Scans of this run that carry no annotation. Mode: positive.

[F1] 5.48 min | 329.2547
ProductMz	norm. int.
118.0863	100
152.1434	3
170.1540	21
212.1758	62
329.2549	4

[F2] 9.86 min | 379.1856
ProductMz	norm. int.
81.0701	8
85.0648	6
91.0543	9
93.0701	7
95.0493	7
95.0854	12
97.0647	14
99.0441	12
100.0475	5
105.0701	9
109.1012	8
111.0803	8
119.0858	7
121.0646	6
121.1013	6
123.0417	13
123.0806	7
131.0856	10
133.1016	6
137.0461	8
145.1010	7
155.0103	8
179.0683	7
193.0838	10
201.0497	10
207.1359	7
233.1152	7
241.0810	11
305.2086	6
319.1527	6
319.2242	6
321.1302	13
333.3292	7
361.2352	8
361.3232	11
379.1829	100

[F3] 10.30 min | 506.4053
ProductMz	norm. int.
86.0967	3
104.1071	100
132.1020	18
506.4054	93

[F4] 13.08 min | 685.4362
ProductMz	norm. int.
90.9768	13
105.0094	4
123.0418	11
137.0583	5
158.9644	12
200.9532	6
226.9512	11
286.9904	6
437.2396	9
617.3022	8
685.4443	100

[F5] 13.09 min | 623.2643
ProductMz	norm. int.
90.9768	2
137.1758	1
142.9387	35
164.9208	44
198.9744	4
226.9524	1
463.2207	4
503.3147	63
528.8777	1
535.4339	1
554.8274	2
555.2680	4
623.2652	100

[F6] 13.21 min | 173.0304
ProductMz	norm. int.
90.9033	2
97.0078	2
99.0034	10
104.0086	1
122.0194	59
131.9299	2
132.0037	17
145.0354	2
149.9406	7
150.0143	100
173.0303	4

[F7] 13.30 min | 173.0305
ProductMz	norm. int.
90.9033	2
97.0077	2
99.0034	11
104.0086	2
122.0194	58
131.9298	2
132.0037	17
145.0352	2
148.9771	1
149.9406	7
149.9814	2
150.0144	100
173.0304	3

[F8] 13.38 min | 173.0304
ProductMz	norm. int.
80.9928	1
90.9033	3
97.0077	3
99.0033	11
104.0085	1
122.0193	58
125.9613	1
131.9296	2
132.0036	16
145.0351	1
148.9771	3
149.9406	9
149.9809	3
150.0143	100
173.0303	3

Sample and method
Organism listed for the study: Coral
Instrument: Q Exactive
Title: Coral Organelles
Keywords: Coral, non-targted metabolomics
MassIVE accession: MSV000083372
